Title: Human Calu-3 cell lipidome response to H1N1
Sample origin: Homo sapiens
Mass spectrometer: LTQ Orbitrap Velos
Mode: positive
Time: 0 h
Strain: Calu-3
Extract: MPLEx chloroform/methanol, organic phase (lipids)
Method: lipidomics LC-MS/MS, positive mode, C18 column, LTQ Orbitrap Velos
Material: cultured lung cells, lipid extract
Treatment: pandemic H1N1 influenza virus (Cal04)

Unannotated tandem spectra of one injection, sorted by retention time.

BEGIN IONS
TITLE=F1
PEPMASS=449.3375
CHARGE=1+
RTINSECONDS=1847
393.1437 100
431.4046 68
391.1169 25
432.3519 20
243.0196 12
389.4722 11
405.3715 10
364.9167 10
301.6934 9
371.2222 7
346.7187 7
357.1295 6
236.1331 6
391.8989 6
END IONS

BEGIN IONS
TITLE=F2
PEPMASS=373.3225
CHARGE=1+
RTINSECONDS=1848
261.1304 100
260.1621 88
243.1342 38
242.1229 25
259.1913 24
146.9685 17
130.0459 15
357.1204 15
129.0659 14
355.2798 14
148.9978 12
147.9516 12
131.0739 9
187.0749 8
END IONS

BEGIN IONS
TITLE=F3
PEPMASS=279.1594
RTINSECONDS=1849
261.2887 100
167.0295 100
177.0013 30
195.1507 21
149.0617 20
209.1813 18
233.1336 14
243.0337 14
238.0085 11
224.1121 8
165.1524 6
END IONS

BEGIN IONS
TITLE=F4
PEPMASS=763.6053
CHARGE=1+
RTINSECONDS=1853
184.0728 100
665.4540 33
185.0760 14
186.0773 10
325.1550 4
214.9493 4
111.9680 4
136.0540 4
453.1879 4
211.8092 4
167.9973 4
162.8037 4
220.8063 3
END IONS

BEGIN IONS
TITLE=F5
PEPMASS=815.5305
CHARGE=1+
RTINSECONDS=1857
505.2528 100
798.3948 66
797.5790 61
717.6473 55
184.0383 36
431.3696 33
716.5830 25
756.6422 22
503.3307 16
730.7427 13
755.5500 13
713.6912 12
546.4634 12
774.2593 12
END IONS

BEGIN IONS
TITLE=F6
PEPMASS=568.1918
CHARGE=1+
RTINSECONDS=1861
519.1295 100
371.0706 41
551.3635 11
550.4822 8
549.6823 4
510.3457 4
508.3300 4
524.1429 3
507.3278 2
END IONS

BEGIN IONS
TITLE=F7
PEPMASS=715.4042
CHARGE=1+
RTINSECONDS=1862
603.2780 100
659.3406 71
715.4035 47
547.2157 18
END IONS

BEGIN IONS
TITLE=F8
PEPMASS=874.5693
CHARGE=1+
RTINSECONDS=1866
689.7144 100
856.5736 45
857.5400 39
787.5573 37
864.8969 33
814.5795 26
788.5574 26
860.4108 20
865.7399 19
816.5981 18
838.6530 18
754.4504 14
763.5770 13
830.5022 13
END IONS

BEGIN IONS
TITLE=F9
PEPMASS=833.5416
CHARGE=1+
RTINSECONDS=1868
648.2102 100
592.2820 88
704.4071 37
703.6152 7
746.6566 6
774.5723 4
184.0567 3
773.3932 3
803.2461 2
219.1958 2
END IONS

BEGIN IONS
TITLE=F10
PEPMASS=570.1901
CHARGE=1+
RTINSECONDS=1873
521.1050 100
553.4832 22
371.1777 18
373.0988 18
509.3657 12
552.4124 9
372.1029 7
562.1068 4
551.4524 4
485.3348 4
510.2810 4
526.1088 3
512.3293 3
END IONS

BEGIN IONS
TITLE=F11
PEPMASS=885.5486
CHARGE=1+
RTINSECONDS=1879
184.0729 100
341.2473 21
341.3040 17
285.2216 16
185.0769 11
366.8573 6
267.2079 6
730.5137 5
131.8675 5
545.0427 5
776.5969 5
530.4404 5
198.2507 4
END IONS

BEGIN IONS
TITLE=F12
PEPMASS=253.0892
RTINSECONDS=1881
210.9370 100
235.1294 99
194.9942 62
192.9579 41
197.0529 17
174.9529 14
151.0577 11
217.2390 11
177.0083 10
207.0754 8
169.1464 7
111.0646 7
236.1378 5
225.0507 5
END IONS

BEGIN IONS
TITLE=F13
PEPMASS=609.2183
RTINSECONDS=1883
591.1504 100
581.8077 85
523.8789 42
551.3701 39
565.0334 36
592.2147 36
549.1502 33
550.6198 32
566.2084 24
592.8599 24
572.8560 23
457.3626 21
483.4988 19
580.3712 18
END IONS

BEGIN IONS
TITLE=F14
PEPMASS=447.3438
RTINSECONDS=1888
289.1392 100
432.3233 57
429.1782 53
228.0732 53
140.9809 48
229.0796 39
391.1089 32
307.1613 23
431.1906 22
430.3160 17
389.0011 13
242.1484 11
387.0663 8
85.1207 7
END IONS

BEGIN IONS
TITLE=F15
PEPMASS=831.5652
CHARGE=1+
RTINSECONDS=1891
813.3474 100
231.2097 55
772.6582 49
746.3793 44
184.0546 43
808.1819 34
740.4235 34
645.7845 34
677.7053 31
771.5055 29
744.7183 26
574.2799 24
747.5062 23
711.4226 23
END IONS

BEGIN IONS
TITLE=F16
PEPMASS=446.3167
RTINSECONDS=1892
228.1068 100
431.2990 64
241.1910 24
430.1527 16
429.1154 16
428.1983 6
406.4130 6
386.0495 5
437.1340 4
432.4339 4
411.3008 3
347.3746 2
402.3717 2
404.3238 2
END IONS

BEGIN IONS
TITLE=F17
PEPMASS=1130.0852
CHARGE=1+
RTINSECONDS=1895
575.1754 100
1012.4559 27
590.4974 26
1086.6334 25
1045.7335 21
1085.5537 17
1102.6198 16
1028.2072 15
1073.3883 15
1072.6733 15
1128.0127 14
1015.8105 11
959.6237 11
1052.6580 9
END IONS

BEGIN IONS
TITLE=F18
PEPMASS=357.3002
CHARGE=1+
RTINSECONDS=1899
245.0435 100
339.1415 38
133.0922 24
115.0700 21
227.1405 18
340.1145 17
268.9970 12
265.1926 7
297.1143 6
283.0765 6
321.1721 5
311.1425 4
225.1552 4
312.6978 4
END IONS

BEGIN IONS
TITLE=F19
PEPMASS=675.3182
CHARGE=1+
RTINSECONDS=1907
675.3165 100
184.0728 23
469.1509 18
407.1955 7
367.2042 3
377.1830 3
185.0768 2
470.1561 2
293.1333 1
518.5916 1
255.0812 1
102.0402 1
501.9329 1
538.0358 1
END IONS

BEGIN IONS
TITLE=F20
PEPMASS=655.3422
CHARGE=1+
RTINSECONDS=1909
599.3253 100
598.3447 20
637.3128 10
449.2937 5
543.3979 5
597.2990 4
340.2738 4
595.2707 3
623.3344 3
638.4158 3
542.3442 2
624.3269 2
END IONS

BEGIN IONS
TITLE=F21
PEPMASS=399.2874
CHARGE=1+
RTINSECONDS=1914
299.1418 100
399.2932 55
255.1919 19
199.0973 16
381.3603 14
339.1761 4
273.2371 3
355.2131 3
END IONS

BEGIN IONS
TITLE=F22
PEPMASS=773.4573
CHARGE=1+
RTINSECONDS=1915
184.0193 100
755.6361 46
675.5272 23
491.5527 20
715.4032 19
727.3547 18
710.4343 15
353.3649 15
671.4663 12
728.1160 12
730.4269 11
744.4061 11
357.3962 11
741.8239 11
END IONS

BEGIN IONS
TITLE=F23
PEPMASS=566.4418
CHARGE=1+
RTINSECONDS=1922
369.3138 100
548.5897 35
549.4125 26
547.8383 12
506.2778 9
507.2290 8
531.4391 8
508.2486 7
513.4473 5
510.2919 5
428.1975 5
503.2463 5
504.0602 4
522.3005 4
END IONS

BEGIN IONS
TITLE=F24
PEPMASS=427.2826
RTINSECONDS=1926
269.1519 100
287.1556 28
128.9492 14
409.2341 6
410.3556 4
367.0864 3
110.9818 2
END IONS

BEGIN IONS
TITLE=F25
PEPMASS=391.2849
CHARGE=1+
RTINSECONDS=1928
279.0905 100
148.9478 92
260.9907 28
113.0551 27
166.9583 18
71.0756 8
247.0168 3
373.3120 2
233.0078 2
275.1807 2
END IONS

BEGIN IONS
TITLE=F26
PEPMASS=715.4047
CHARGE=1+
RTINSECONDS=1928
603.2782 100
659.3407 34
547.2159 15
715.4025 11
END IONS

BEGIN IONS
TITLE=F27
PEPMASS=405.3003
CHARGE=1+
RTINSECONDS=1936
247.0358 100
289.0880 67
261.0998 49
275.0786 44
141.0557 42
148.9663 32
99.0491 29
127.0611 19
113.0889 17
85.0737 14
387.3529 13
307.2035 13
265.1763 12
279.1481 10
END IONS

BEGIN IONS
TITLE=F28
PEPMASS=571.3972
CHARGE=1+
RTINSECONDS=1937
553.3766 100
554.4351 61
562.6345 49
486.0354 27
511.3549 26
513.3076 24
563.4861 23
371.2720 21
285.3312 18
487.0263 18
528.1036 15
527.1053 13
561.5309 13
311.0728 12
END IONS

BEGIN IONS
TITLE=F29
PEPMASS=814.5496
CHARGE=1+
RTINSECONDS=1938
727.6710 100
796.8160 99
716.6102 89
184.0993 68
629.5555 66
596.5562 64
607.7545 53
755.8336 52
805.0179 45
429.1899 37
728.3815 35
776.4611 33
758.4227 31
369.2132 29
END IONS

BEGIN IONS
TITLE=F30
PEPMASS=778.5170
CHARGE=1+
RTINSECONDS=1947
184.0728 100
370.1733 22
342.1416 19
560.3072 17
152.0060 16
219.1737 8
667.8239 6
185.0763 6
645.5465 6
419.7375 6
709.3581 5
421.1530 5
102.9716 5
197.1303 4
END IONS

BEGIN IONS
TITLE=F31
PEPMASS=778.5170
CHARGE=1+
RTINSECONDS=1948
560.4199 100
370.2396 48
588.4999 42
761.4655 26
770.2311 24
184.1660 22
735.0514 18
718.3667 14
768.2002 11
693.7743 11
342.1345 10
735.7030 10
719.5105 10
241.1337 10
END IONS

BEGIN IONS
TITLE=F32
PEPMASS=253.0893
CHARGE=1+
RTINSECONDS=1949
235.1608 100
210.9550 85
195.0219 74
192.9800 40
177.0051 16
217.2306 13
175.0364 12
207.2040 12
169.0757 10
197.2540 5
211.8600 5
225.1934 5
147.1773 4
132.9452 4
END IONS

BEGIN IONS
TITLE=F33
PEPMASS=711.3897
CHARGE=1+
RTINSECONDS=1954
653.3121 100
693.4362 53
694.4104 28
591.5325 24
613.6121 22
652.0813 21
650.9091 17
692.6885 14
626.0359 13
504.5562 9
573.6656 9
637.5906 8
570.5810 7
184.1004 7
END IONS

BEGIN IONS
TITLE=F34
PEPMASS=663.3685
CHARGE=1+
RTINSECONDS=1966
605.3535 100
607.3751 57
527.2687 12
645.2330 12
606.2285 9
551.3589 7
619.2032 6
646.1807 5
621.1884 5
627.3661 5
603.3920 5
633.7246 4
654.0125 4
600.1863 4
END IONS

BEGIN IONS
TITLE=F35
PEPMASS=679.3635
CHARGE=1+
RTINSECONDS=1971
662.3940 100
621.3928 86
661.2000 64
619.3933 16
635.4125 12
184.0285 12
594.3975 9
543.3696 7
643.2517 6
592.9700 6
514.2310 6
323.1887 6
521.4805 6
596.3000 6
END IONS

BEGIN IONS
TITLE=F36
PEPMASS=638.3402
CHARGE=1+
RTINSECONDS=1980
583.3113 100
622.3821 65
621.5295 25
582.3156 23
620.8380 18
554.2910 16
581.1393 11
616.0856 9
557.1428 8
555.2769 8
519.3182 7
527.2414 7
623.2979 7
603.2493 7
END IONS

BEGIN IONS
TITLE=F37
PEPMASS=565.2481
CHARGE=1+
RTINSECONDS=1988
509.1633 100
335.1573 18
271.1752 9
453.1277 7
279.0657 5
241.2089 4
215.0780 3
END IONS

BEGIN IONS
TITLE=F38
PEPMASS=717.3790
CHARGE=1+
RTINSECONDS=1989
219.1740 100
184.0730 99
97.0760 17
217.1585 16
163.1108 11
177.0908 9
185.0751 5
525.6185 4
273.0806 4
137.9746 4
231.9568 3
167.2191 3
159.9501 3
397.7564 3
END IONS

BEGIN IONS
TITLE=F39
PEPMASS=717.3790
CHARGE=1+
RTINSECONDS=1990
699.6351 100
411.4835 93
673.4967 66
513.1318 54
194.1815 47
698.6769 45
644.3850 40
712.2100 36
660.3143 32
593.6981 31
622.6050 29
184.1047 28
643.3901 28
490.4489 25
END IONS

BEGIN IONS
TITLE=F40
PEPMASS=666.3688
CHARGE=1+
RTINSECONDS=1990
621.3096 100
509.1849 42
565.2469 13
335.1770 11
279.1143 9
453.1223 9
271.2054 7
433.1539 6
223.0515 4
215.1427 3
END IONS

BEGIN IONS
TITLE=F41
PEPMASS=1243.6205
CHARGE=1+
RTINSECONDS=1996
622.3842 100
621.2942 77
623.4153 44
1224.8969 14
433.4373 7
1243.6384 6
890.4276 4
1013.8160 4
566.4795 4
510.2119 3
1109.2394 3
280.1509 3
END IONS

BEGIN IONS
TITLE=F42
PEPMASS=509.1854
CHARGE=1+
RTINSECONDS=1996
453.1176 100
509.1812 18
223.0030 12
279.1021 8
397.0466 5
END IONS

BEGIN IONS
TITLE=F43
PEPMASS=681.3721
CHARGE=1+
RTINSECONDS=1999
621.4439 100
622.5007 28
422.2108 10
369.1127 5
399.4473 5
565.5494 5
500.5525 5
337.0065 5
325.2608 4
625.2258 3
488.5863 2
566.2045 2
END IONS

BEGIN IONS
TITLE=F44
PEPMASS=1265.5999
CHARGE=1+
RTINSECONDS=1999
644.3416 100
645.3270 63
643.3536 63
END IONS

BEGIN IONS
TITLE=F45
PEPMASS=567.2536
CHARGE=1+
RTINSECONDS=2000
511.2128 100
510.2030 22
336.2432 12
337.2365 8
335.0660 5
272.2805 5
455.2230 5
273.2718 5
280.1163 5
454.1977 4
271.2462 3
281.1010 3
509.3596 3
378.2367 3
END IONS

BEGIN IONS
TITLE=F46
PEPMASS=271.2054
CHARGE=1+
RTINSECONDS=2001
215.1002 100
159.0971 33
145.0165 6
213.1993 6
173.1516 5
131.0888 3
159.9538 3
215.8438 2
END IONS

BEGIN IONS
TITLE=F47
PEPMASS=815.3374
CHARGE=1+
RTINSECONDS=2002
714.1285 100
684.2780 91
534.9875 61
420.2312 57
450.1503 28
END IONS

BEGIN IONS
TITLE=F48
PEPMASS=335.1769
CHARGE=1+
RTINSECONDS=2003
279.0941 100
271.1488 47
243.1983 41
223.0696 23
281.1793 10
277.1047 9
213.1959 6
215.0461 5
END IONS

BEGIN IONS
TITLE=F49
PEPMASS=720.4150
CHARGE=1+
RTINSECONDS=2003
100.1122 100
184.0730 47
621.3090 5
END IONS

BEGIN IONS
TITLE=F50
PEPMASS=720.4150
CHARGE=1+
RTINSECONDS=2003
720.4230 100
621.1919 12
514.9719 9
695.1991 8
686.0693 7
184.0298 7
679.1586 5
660.2422 4
703.4360 4
684.3546 3
663.1075 2
717.0885 2
377.9883 2
596.9205 1
END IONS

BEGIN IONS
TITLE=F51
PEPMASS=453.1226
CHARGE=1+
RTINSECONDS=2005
397.0795 100
223.0465 25
279.1059 7
241.1155 3
END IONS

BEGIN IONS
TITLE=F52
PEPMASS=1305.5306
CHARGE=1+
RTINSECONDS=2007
685.2303 100
684.2336 25
683.2303 15
669.2019 4
1305.5349 3
END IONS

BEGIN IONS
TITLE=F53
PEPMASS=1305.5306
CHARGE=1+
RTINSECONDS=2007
685.2480 100
684.2827 28
683.2646 21
669.2576 5
685.8932 3
END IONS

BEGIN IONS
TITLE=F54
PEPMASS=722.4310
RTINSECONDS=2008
722.4401 100
496.2709 24
624.4698 21
516.9472 20
659.3934 18
541.4111 14
678.2690 14
401.3328 14
704.3970 14
705.3854 13
693.3347 13
450.3989 11
666.2249 11
327.3338 10
END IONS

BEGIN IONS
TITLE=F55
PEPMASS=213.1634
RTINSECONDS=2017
195.1812 100
157.1519 31
177.1110 23
153.1531 20
165.1378 17
155.0931 14
171.1375 11
140.0460 11
97.0986 10
159.1596 5
167.1595 5
END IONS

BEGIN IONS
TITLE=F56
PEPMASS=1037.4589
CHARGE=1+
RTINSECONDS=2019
1020.2583 100
979.5103 64
1001.2079 51
994.5043 43
715.4431 36
838.6155 34
781.7080 33
619.8606 29
975.4021 28
685.3803 26
406.3285 25
738.1920 25
408.1130 24
686.1628 24
END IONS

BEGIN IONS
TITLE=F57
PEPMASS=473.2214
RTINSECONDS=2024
361.1924 100
417.2546 77
417.1580 35
473.2208 29
361.0935 6
165.0310 5
147.0206 5
305.1299 4
229.0019 3
117.0105 2
END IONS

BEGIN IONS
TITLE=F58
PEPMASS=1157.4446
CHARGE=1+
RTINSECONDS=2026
685.2297 100
1101.3832 21
684.2331 19
683.2311 9
481.0789 8
669.1951 3
END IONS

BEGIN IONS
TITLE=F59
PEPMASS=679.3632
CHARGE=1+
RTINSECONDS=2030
297.0405 100
661.3640 92
652.3123 91
662.5923 50
183.9869 47
623.3521 39
515.5632 38
660.7399 34
512.8611 34
354.0223 26
642.9075 24
END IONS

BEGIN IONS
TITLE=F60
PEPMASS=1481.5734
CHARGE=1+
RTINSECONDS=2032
1372.8536 100
1161.2025 54
1125.1498 45
1463.1975 38
1100.9867 31
1142.2271 30
814.9229 28
1009.4552 27
877.1024 19
888.5010 15
1456.6569 13
1352.0851 11
296.2175 8
1437.6085 5
END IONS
